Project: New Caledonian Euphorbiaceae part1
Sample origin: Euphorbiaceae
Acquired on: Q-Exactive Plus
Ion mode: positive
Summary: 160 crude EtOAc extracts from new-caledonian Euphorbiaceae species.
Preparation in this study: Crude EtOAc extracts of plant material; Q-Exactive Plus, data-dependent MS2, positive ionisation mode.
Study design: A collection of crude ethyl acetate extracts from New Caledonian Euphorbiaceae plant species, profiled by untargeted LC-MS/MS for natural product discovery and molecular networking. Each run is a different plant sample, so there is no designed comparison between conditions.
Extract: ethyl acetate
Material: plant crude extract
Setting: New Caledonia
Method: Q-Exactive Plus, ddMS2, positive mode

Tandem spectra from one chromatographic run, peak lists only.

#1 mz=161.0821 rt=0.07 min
<pre>
* 54.0346/9
* 59.0075/5
* 67.0300/5
* 68.0502/40
* 79.0295/15
* 92.0497/4
* 93.0451/66
* 95.0609/15
* 96.0445/22
* 107.0607/6
* 107.9919/4
* 111.0556/6
* 119.0603/17
* 120.0558/64
* 121.0635/25
* 121.8989/4
* 134.0714/15
* 136.0518/4
* 148.0910/4
* 161.0821/100
</pre>

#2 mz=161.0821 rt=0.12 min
<pre>
* 54.0344/15
* 57.0454/3
* 67.0296/5
* 68.0500/39
* 69.0453/12
* 79.0294/13
* 92.0497/12
* 93.0452/67
* 94.0528/4
* 95.0607/21
* 96.0448/26
* 107.0605/4
* 108.0558/3
* 111.0556/11
* 119.0605/17
* 120.0558/94
* 121.0634/19
* 133.1016/4
* 134.0712/20
* 161.0822/100
</pre>

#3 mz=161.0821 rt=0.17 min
<pre>
* 54.0345/16
* 67.0296/5
* 68.0501/30
* 69.0451/10
* 79.0296/12
* 92.0499/10
* 93.0451/66
* 94.0405/3
* 95.0607/20
* 96.0448/21
* 105.0450/3
* 107.0605/4
* 108.0558/10
* 111.0556/6
* 119.0608/19
* 120.0557/84
* 121.0638/25
* 134.0714/21
* 161.0822/100
</pre>

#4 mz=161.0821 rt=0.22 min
<pre>
* 54.0345/13
* 62.0828/3
* 68.0501/34
* 69.0452/4
* 79.0296/13
* 92.0498/5
* 93.0452/64
* 94.0531/4
* 95.0610/25
* 96.0449/25
* 108.0561/4
* 111.0555/8
* 119.0606/20
* 120.0558/91
* 121.0394/4
* 121.0635/22
* 134.0712/17
* 161.0822/100
</pre>

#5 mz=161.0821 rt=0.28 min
<pre>
* 54.0344/15
* 66.0344/3
* 67.0296/5
* 68.0502/40
* 69.0452/5
* 79.0295/12
* 92.0499/10
* 93.0451/65
* 94.0530/4
* 95.0607/18
* 96.0448/22
* 108.0561/4
* 111.0558/5
* 114.9248/2
* 119.0606/19
* 119.0852/3
* 120.0557/79
* 121.0638/29
* 134.0712/20
* 161.0822/100
</pre>

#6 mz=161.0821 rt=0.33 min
<pre>
* 54.0345/17
* 67.0296/5
* 68.0501/34
* 69.0452/4
* 79.0296/16
* 92.0500/6
* 93.0451/62
* 94.0405/5
* 95.0609/19
* 96.0446/29
* 107.0608/6
* 108.0558/4
* 111.0551/4
* 119.0607/22
* 119.0862/3
* 120.0559/76
* 121.0636/28
* 134.0713/21
* 136.0502/4
* 161.0822/100
</pre>

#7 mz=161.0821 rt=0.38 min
<pre>
* 54.0345/16
* 66.0217/3
* 66.0344/4
* 67.0296/6
* 68.0500/37
* 69.0452/5
* 79.0296/17
* 92.0500/11
* 93.0451/84
* 94.0531/3
* 95.0609/23
* 95.0978/3
* 96.0447/21
* 107.0607/5
* 108.0560/11
* 110.0607/4
* 111.0555/12
* 119.0606/24
* 120.0557/86
* 121.0640/28
* 134.0715/21
* 161.0822/100
</pre>

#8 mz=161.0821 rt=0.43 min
<pre>
* 54.0346/14
* 63.9766/4
* 63.9792/14
* 63.9822/14
* 63.9853/4
* 67.0298/5
* 68.0500/38
* 69.0453/10
* 79.0295/12
* 80.0501/4
* 92.0496/4
* 93.0451/71
* 95.0607/20
* 96.0447/27
* 107.0608/5
* 111.0555/11
* 119.0602/21
* 120.0558/81
* 121.0638/25
* 134.0711/21
* 136.0511/4
* 161.0822/100
</pre>

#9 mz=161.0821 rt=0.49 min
<pre>
* 54.0345/7
* 68.0500/37
* 79.0293/10
* 92.0496/7
* 93.0451/76
* 95.0607/11
* 96.0446/23
* 111.0553/6
* 119.0604/22
* 120.0558/88
* 121.0634/28
* 134.0713/26
* 153.9894/5
* 161.0822/100
</pre>

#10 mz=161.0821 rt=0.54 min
<pre>
* 54.0344/11
* 66.0344/5
* 68.0501/44
* 69.0454/7
* 76.8791/4
* 78.0346/4
* 79.0295/10
* 92.0498/5
* 93.0452/78
* 94.0403/6
* 95.0605/21
* 96.0446/25
* 108.0562/8
* 111.0551/16
* 119.0605/21
* 120.0557/93
* 121.0634/26
* 134.0712/27
* 136.0505/5
* 161.0822/100
</pre>

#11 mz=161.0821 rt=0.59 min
<pre>
* 54.0344/7
* 64.9041/17
* 64.9077/9
* 67.0297/6
* 68.0500/34
* 69.0453/4
* 79.0296/9
* 82.0799/4
* 92.0500/7
* 93.0450/54
* 95.0608/15
* 96.0448/28
* 108.0563/5
* 111.0084/4
* 111.0554/10
* 119.0606/15
* 120.0559/89
* 121.0635/22
* 122.0691/4
* 134.0710/17
* 161.0822/100
</pre>

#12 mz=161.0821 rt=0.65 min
<pre>
* 54.0061/4
* 54.0345/17
* 64.9068/35
* 68.0501/38
* 69.0453/5
* 79.0296/18
* 90.9012/5
* 92.0499/8
* 93.0451/75
* 95.0607/26
* 96.0447/23
* 107.0610/5
* 119.0602/15
* 120.0557/100
* 121.0636/28
* 133.1018/4
* 134.0714/17
* 161.0824/100
</pre>

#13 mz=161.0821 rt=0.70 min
<pre>
* 54.0345/13
* 66.0345/5
* 67.0297/7
* 68.0501/42
* 69.0452/8
* 79.0296/17
* 92.0500/8
* 93.0451/72
* 94.0404/6
* 95.0607/21
* 96.0448/29
* 108.0560/4
* 111.0555/9
* 119.0609/27
* 120.0558/83
* 121.0635/33
* 134.0713/22
* 161.0822/100
</pre>

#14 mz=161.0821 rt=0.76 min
<pre>
* 54.0346/17
* 63.0765/4
* 64.9066/35
* 67.0296/7
* 68.0501/45
* 79.0298/6
* 89.0680/5
* 92.0499/8
* 93.0451/70
* 95.0609/21
* 96.0448/24
* 98.1172/4
* 111.0555/7
* 119.0605/27
* 119.0859/5
* 120.0558/95
* 121.0636/32
* 134.0712/22
* 161.0822/100
</pre>

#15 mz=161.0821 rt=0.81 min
<pre>
* 54.0344/7
* 67.0295/8
* 68.0498/29
* 69.0450/7
* 79.0293/18
* 80.0497/4
* 81.0700/3
* 92.0497/7
* 93.0448/50
* 95.0604/12
* 96.0444/15
* 105.0697/16
* 108.0555/7
* 111.0552/5
* 119.0602/14
* 119.0854/13
* 120.0553/77
* 121.0634/39
* 133.1008/7
* 134.0707/19
* 135.0661/4
* 161.0816/100
</pre>

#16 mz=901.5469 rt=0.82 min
<pre>
* 69.0704/5
* 473.1921/4
* 499.2123/27
* 500.2135/4
* 501.2354/4
* 517.2231/22
* 518.2275/6
* 527.2083/5
* 529.2233/24
* 530.2274/4
* 535.2348/6
* 545.2182/100
* 546.2214/17
* 555.2023/9
* 561.2106/3
* 562.2198/4
* 563.2277/5
* 573.2128/28
* 574.2155/4
* 605.2386/12
</pre>

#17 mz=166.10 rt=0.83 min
<pre>
* 84.9461/4
* 96.0811/9
* 102.9565/5
* 114.9863/4
* 115.9642/100
* 116.9720/30
* 133.9745/15
* 138.1024/3
* 166.0973/59
</pre>

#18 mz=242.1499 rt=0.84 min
<pre>
* 84.9602/3
* 88.0760/2
* 100.0872/4
* 130.0974/2
* 140.0817/5
* 141.0657/2
* 158.0923/52
* 159.0959/2
* 184.1079/17
* 198.1236/3
* 208.8833/3
* 210.1233/3
* 224.1391/6
* 242.1497/100
</pre>

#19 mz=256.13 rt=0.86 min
<pre>
* 61.0111/3
* 84.0811/8
* 133.9591/10
* 134.9561/100
* 150.9509/44
* 152.9666/17
* 168.9613/5
* 176.1178/4
* 177.9489/4
* 178.9458/45
* 194.1286/9
* 196.9563/17
* 210.1233/8
* 238.1186/5
* 238.1543/11
* 256.1292/34
</pre>

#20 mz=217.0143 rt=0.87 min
<pre>
* 58.0658/4
* 61.0113/12
* 126.1026/28
* 139.0000/6
* 157.0109/100
* 185.1283/6
* 217.0141/3
</pre>

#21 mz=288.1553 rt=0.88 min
<pre>
* 58.0657/12
* 85.0653/14
* 101.0597/8
* 126.1027/87
* 142.0609/16
* 142.0975/86
* 156.0768/19
* 170.0922/21
* 172.0715/18
* 194.1288/11
* 196.1082/8
* 208.8835/7
* 212.1390/18
* 214.1183/11
* 226.1182/21
* 226.8933/6
* 228.1345/12
* 230.1135/72
* 238.1192/6
* 256.1291/48
* 270.1445/33
* 288.1550/100
</pre>

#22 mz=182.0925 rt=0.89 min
<pre>
* 55.0549/1
* 67.0549/1
* 79.0217/2
* 83.0496/27
* 84.0812/11
* 94.0654/3
* 96.0811/20
* 100.0508/12
* 109.0763/8
* 110.0601/1
* 112.0759/14
* 113.9639/2
* 126.1027/7
* 138.1025/5
* 152.9509/1
* 154.0974/21
* 154.9468/3
* 155.9747/2
* 158.9538/1
* 164.0820/2
* 177.9565/1
* 182.0924/100
</pre>

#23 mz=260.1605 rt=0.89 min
<pre>
* 58.0657/12
* 84.0813/3
* 85.0651/3
* 118.0614/3
* 125.0710/4
* 126.1027/29
* 127.1064/4
* 142.0974/9
* 154.9467/4
* 168.1130/29
* 170.0922/5
* 184.1080/42
* 192.9622/6
* 198.1599/5
* 200.1027/4
* 202.1186/56
* 214.1555/4
* 224.1387/3
* 227.1501/10
* 228.1332/3
* 242.1499/23
* 260.1599/100
</pre>

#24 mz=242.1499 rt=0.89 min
<pre>
* 100.0508/4
* 140.0455/3
* 140.0817/10
* 158.0926/5
* 184.1080/100
* 185.1113/4
* 206.1287/10
* 224.1395/4
* 242.1499/30
</pre>

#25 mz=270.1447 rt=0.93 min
<pre>
* 62.0191/5
* 138.0661/100
* 143.0815/4
* 170.0925/5
* 178.0975/6
* 210.1241/3
* 238.1184/28
* 242.1498/3
* 270.1446/43
</pre>

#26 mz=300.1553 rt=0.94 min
<pre>
* 58.0658/7
* 85.0652/12
* 126.1026/100
* 300.1552/21
</pre>

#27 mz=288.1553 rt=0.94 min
<pre>
* 58.0658/6
* 84.0810/9
* 114.0666/3
* 126.1026/94
* 127.1057/4
* 129.0542/4
* 142.0974/18
* 143.0807/7
* 156.0767/38
* 160.1080/21
* 170.0924/25
* 182.0013/8
* 196.1076/9
* 210.1235/7
* 214.1182/10
* 215.0907/8
* 228.1337/11
* 230.1134/100
* 238.1186/4
* 256.1290/47
* 270.1447/24
* 288.1550/65
</pre>

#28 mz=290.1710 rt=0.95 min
<pre>
* 58.0658/9
* 84.0814/5
* 102.0915/3
* 112.0872/3
* 126.1027/80
* 127.1063/3
* 144.1131/100
* 145.0973/6
* 153.1021/7
* 196.1444/23
* 198.1242/10
* 200.1026/3
* 214.1549/40
* 258.1452/9
* 290.1721/11
</pre>

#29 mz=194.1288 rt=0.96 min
<pre>
* 68.0499/5
* 84.0812/59
* 127.0866/23
* 134.0962/3
* 151.1229/71
* 152.1263/3
* 194.1287/100
</pre>

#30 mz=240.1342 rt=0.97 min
<pre>
* 84.0813/12
* 109.0764/1
* 136.1120/3
* 178.1339/8
* 194.1289/44
* 195.1327/3
* 196.1444/2
* 240.1343/100
</pre>

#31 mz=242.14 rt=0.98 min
<pre>
* 84.0813/22
* 85.0845/15
* 137.1156/5
* 140.0819/5
* 178.1336/3
* 179.1375/16
* 184.1081/49
* 194.1289/17
* 195.1323/100
* 196.1343/10
* 197.1483/6
* 210.1238/6
* 242.1382/40
</pre>

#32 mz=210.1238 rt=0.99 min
<pre>
* 61.0112/1
* 64.9316/2
* 69.0340/4
* 79.0546/3
* 81.0704/15
* 82.0736/2
* 83.0495/2
* 84.0813/5
* 126.1025/3
* 128.0820/3
* 145.0682/8
* 146.0711/1
* 152.0815/3
* 152.1182/2
* 166.0972/2
* 178.0976/2
* 180.1131/31
* 181.1165/2
* 182.1292/6
* 186.9272/3
* 192.1132/6
* 210.1237/100
</pre>

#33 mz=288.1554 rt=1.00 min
<pre>
* 58.0658/7
* 114.0662/9
* 126.1027/17
* 128.0453/4
* 142.0612/4
* 142.0974/6
* 156.0768/33
* 160.1080/13
* 170.0925/25
* 196.1076/7
* 198.0871/3
* 210.1232/6
* 213.1116/5
* 214.1186/10
* 215.0901/7
* 228.1342/14
* 230.1136/100
* 231.1162/4
* 238.1187/6
* 256.1293/41
* 270.1451/17
* 288.1553/69
</pre>

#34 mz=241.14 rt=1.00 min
<pre>
* 84.0812/32
* 84.9601/5
* 109.0763/3
* 136.1121/5
* 162.9734/3
* 178.1337/17
* 184.1079/13
* 194.1287/100
* 195.1322/19
* 196.1453/5
* 222.1233/4
* 241.1373/52
</pre>

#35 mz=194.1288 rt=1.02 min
<pre>
* 68.0499/2
* 69.0340/2
* 84.0812/32
* 109.0761/2
* 116.9294/2
* 121.0761/6
* 127.0866/9
* 151.1228/29
* 152.1070/3
* 152.1263/1
* 166.1337/3
* 177.1024/3
* 194.1287/100
</pre>

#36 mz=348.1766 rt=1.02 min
<pre>
* 58.0658/7
* 85.0652/4
* 126.1026/100
* 144.1130/4
* 255.1531/4
* 318.1921/14
* 319.1951/4
* 330.1659/13
* 348.1757/8
</pre>

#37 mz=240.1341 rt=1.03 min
<pre>
* 82.0655/3
* 84.0812/17
* 84.9601/4
* 95.0607/1
* 109.0761/1
* 136.1120/2
* 146.0837/1
* 161.1072/9
* 162.9733/2
* 178.1336/27
* 179.1176/4
* 179.1368/2
* 194.1286/40
* 195.1330/2
* 196.1444/2
* 222.1235/27
* 223.1268/2
* 240.1340/100
</pre>

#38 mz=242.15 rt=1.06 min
<pre>
* 84.0813/3
* 100.0509/4
* 140.0818/10
* 184.1081/100
* 185.1115/4
* 195.1322/3
* 210.1237/10
* 223.1269/4
* 242.1504/40
</pre>

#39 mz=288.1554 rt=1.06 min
<pre>
* 114.0666/6
* 126.1026/20
* 128.0454/4
* 142.0615/5
* 143.0813/3
* 156.0767/41
* 170.0924/31
* 172.0718/4
* 196.1080/11
* 198.0870/6
* 208.1076/3
* 210.1237/9
* 214.1190/4
* 215.0904/3
* 226.1184/4
* 228.1343/26
* 230.1136/62
* 238.1186/15
* 256.1292/43
* 270.1448/65
* 271.1475/4
* 288.1553/100
</pre>

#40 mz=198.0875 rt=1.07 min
<pre>
* 57.0707/5
* 67.0549/3
* 71.0246/6
* 84.0448/3
* 84.0814/11
* 85.0653/24
* 109.0764/8
* 112.0761/4
* 114.0301/100
* 152.0819/13
* 154.0974/4
* 166.0976/16
* 180.0769/49
* 198.0875/49
</pre>

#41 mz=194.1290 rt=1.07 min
<pre>
* 68.0501/2
* 82.0657/2
* 84.0812/47
* 85.0765/26
* 110.0603/31
* 111.0557/7
* 124.1120/4
* 127.0867/2
* 150.0914/4
* 151.1230/2
* 177.1024/4
* 194.1288/100
</pre>

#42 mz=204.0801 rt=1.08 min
<pre>
* 57.0705/2
* 67.0549/2
* 70.0657/2
* 83.0483/6
* 83.0733/1
* 84.0560/3
* 84.0812/24
* 84.9601/1
* 85.0652/2
* 97.0638/11
* 108.0684/6
* 109.0764/6
* 110.0716/4
* 124.0871/2
* 125.0949/11
* 126.1028/8
* 127.1059/2
* 140.0818/1
* 162.0330/5
* 162.0578/1
* 187.0533/4
* 204.0801/100
</pre>

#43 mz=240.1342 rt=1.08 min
<pre>
* 84.0813/18
* 109.0764/1
* 126.1025/1
* 176.1185/4
* 178.1340/1
* 182.0925/1
* 194.1289/13
* 222.1238/17
* 223.1269/1
* 240.1344/100
</pre>

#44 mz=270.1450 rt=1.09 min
<pre>
* 58.0657/2
* 62.0191/3
* 83.0496/3
* 84.0813/24
* 100.0760/2
* 114.0663/2
* 126.1026/4
* 128.0818/2
* 138.0661/21
* 138.1023/4
* 140.0822/3
* 142.0974/4
* 170.0924/4
* 178.0976/4
* 182.1287/5
* 186.0871/4
* 208.1081/24
* 210.1237/36
* 211.1273/2
* 238.1186/23
* 252.1342/9
* 270.1448/100
</pre>

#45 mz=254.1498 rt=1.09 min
<pre>
* 178.0974/100
* 179.1011/5
* 196.1081/21
* 206.1287/56
* 207.1317/3
* 236.1390/7
* 254.1497/18
</pre>

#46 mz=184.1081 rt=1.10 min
<pre>
* 84.0812/74
* 109.0763/4
* 110.0603/6
* 110.0715/6
* 123.0918/4
* 135.0553/7
* 142.0863/6
* 152.0817/100
* 153.0857/3
* 184.1080/90
</pre>

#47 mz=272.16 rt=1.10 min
<pre>
* 58.0657/3
* 84.0812/3
* 126.1027/10
* 128.0819/1
* 140.0820/2
* 170.0923/23
* 188.1029/3
* 196.1440/1
* 210.1239/3
* 211.1270/1
* 212.1398/24
* 240.1344/12
* 254.1498/44
* 255.1535/2
* 272.1603/100
</pre>

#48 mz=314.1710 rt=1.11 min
<pre>
* 84.0812/21
* 126.1026/32
* 178.1338/7
* 180.1128/8
* 194.1287/55
* 222.1235/27
* 240.1340/100
* 241.1377/5
* 314.1707/57
</pre>

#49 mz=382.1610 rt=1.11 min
<pre>
* 84.0812/11
* 85.0652/7
* 126.1026/46
* 142.0974/6
* 164.0820/4
* 192.1131/43
* 204.1133/6
* 226.1556/3
* 264.1337/12
* 276.1336/5
* 292.1292/11
* 302.1500/8
* 304.1292/3
* 318.1451/6
* 320.1605/7
* 322.1401/6
* 336.1546/6
* 338.1704/4
* 346.1394/5
* 354.1660/25
* 364.1500/18
* 382.1607/100
</pre>

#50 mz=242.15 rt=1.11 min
<pre>
* 84.0812/5
* 100.0509/4
* 140.0817/10
* 142.0975/5
* 184.1080/100
* 185.1116/5
* 223.1268/4
* 224.1400/5
* 242.1500/53
</pre>

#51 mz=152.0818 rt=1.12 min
<pre>
* 57.0705/3
* 61.0113/3
* 67.0548/4
* 68.0499/3
* 69.0089/9
* 82.0655/8
* 84.0812/56
* 107.0605/3
* 109.0761/4
* 110.0601/60
* 110.0715/17
* 123.0083/2
* 124.0506/2
* 124.0758/2
* 125.0709/14
* 135.0552/4
* 152.0817/100
</pre>

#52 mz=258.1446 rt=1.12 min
<pre>
* 85.0652/4
* 114.0663/10
* 126.1026/22
* 152.0818/3
* 156.0766/96
* 170.0922/17
* 174.0871/3
* 180.1129/11
* 198.1234/5
* 200.1028/35
* 222.1235/30
* 240.1340/100
* 241.1367/6
* 258.1446/66
</pre>

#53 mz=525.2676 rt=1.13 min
<pre>
* 84.0813/4
* 194.1288/16
* 240.1343/31
* 314.1711/100
* 315.1741/9
</pre>

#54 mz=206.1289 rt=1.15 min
<pre>
* 64.8820/2
* 67.0549/1
* 70.0656/2
* 84.0812/4
* 97.0764/2
* 98.0604/3
* 109.0763/34
* 110.0604/13
* 123.0555/12
* 136.0872/2
* 136.1122/2
* 161.1071/3
* 164.0823/2
* 178.1338/20
* 179.1372/1
* 189.1016/2
* 206.1288/100
</pre>

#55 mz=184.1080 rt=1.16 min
<pre>
* 84.0812/73
* 109.0761/5
* 110.0603/6
* 110.0715/7
* 123.0916/3
* 135.0554/8
* 140.0812/3
* 142.0863/6
* 152.0817/100
* 153.0855/3
* 184.1079/87
</pre>

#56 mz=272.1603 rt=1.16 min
<pre>
* 64.0307/6
* 84.0811/3
* 126.1026/5
* 128.0818/2
* 170.0922/24
* 172.0963/2
* 180.0771/2
* 180.1128/6
* 188.1027/5
* 210.1236/2
* 211.1072/2
* 212.1393/24
* 214.1185/2
* 240.1338/4
* 254.1497/49
* 255.1525/3
* 272.1602/100
</pre>

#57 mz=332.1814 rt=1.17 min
<pre>
* 85.0653/8
* 126.1025/6
* 180.1132/16
* 182.0925/100
* 183.0964/3
* 222.1238/53
* 240.1343/47
* 332.1820/4
</pre>

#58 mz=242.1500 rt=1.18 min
<pre>
* 58.0658/7
* 83.0496/4
* 84.0812/11
* 100.0507/4
* 100.0760/11
* 126.1025/5
* 140.0817/14
* 142.0974/4
* 159.0763/4
* 160.1080/6
* 184.1080/100
* 185.1117/5
* 196.1444/37
* 224.1391/14
* 242.1498/89
</pre>

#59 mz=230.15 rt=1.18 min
<pre>
* 58.0658/31
* 60.0563/4
* 84.0812/5
* 125.0709/3
* 126.1025/5
* 130.0973/3
* 142.0974/79
* 143.0813/8
* 160.1079/60
* 184.1445/5
* 206.1276/4
* 212.1392/93
* 213.1424/5
* 230.1498/100
</pre>

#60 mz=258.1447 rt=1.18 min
<pre>
* 85.0652/3
* 114.0663/14
* 126.1025/10
* 152.0817/5
* 156.0766/100
* 170.0923/36
* 174.0872/7
* 200.1029/66
* 222.1238/4
* 240.1340/44
* 258.1446/81
</pre>

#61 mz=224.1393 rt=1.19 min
<pre>
* 62.0191/7
* 84.0812/4
* 85.0654/3
* 109.0761/6
* 126.1026/3
* 138.1026/10
* 140.0818/3
* 166.0973/100
* 167.1010/5
* 178.1334/5
* 206.1286/57
* 207.1321/4
* 224.1392/20
</pre>

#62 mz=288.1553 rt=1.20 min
<pre>
* 84.0812/44
* 126.1026/100
* 127.0865/9
* 127.1058/3
* 156.0766/9
* 170.0924/5
* 182.1286/42
* 194.1287/31
* 196.1081/4
* 208.1077/10
* 212.1393/5
* 230.1132/30
* 238.1183/4
* 256.1291/20
* 270.1451/5
* 288.1556/21
</pre>

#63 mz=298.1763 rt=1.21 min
<pre>
* 84.0812/6
* 85.0652/2
* 89.0602/1
* 109.0762/3
* 110.0605/1
* 126.1027/17
* 152.0818/2
* 154.0976/1
* 164.1185/2
* 166.0975/6
* 178.1337/3
* 192.9623/1
* 204.1134/2
* 206.1288/37
* 207.1321/2
* 222.1240/2
* 224.1394/16
* 240.1341/3
* 280.1653/3
* 298.1761/100
</pre>
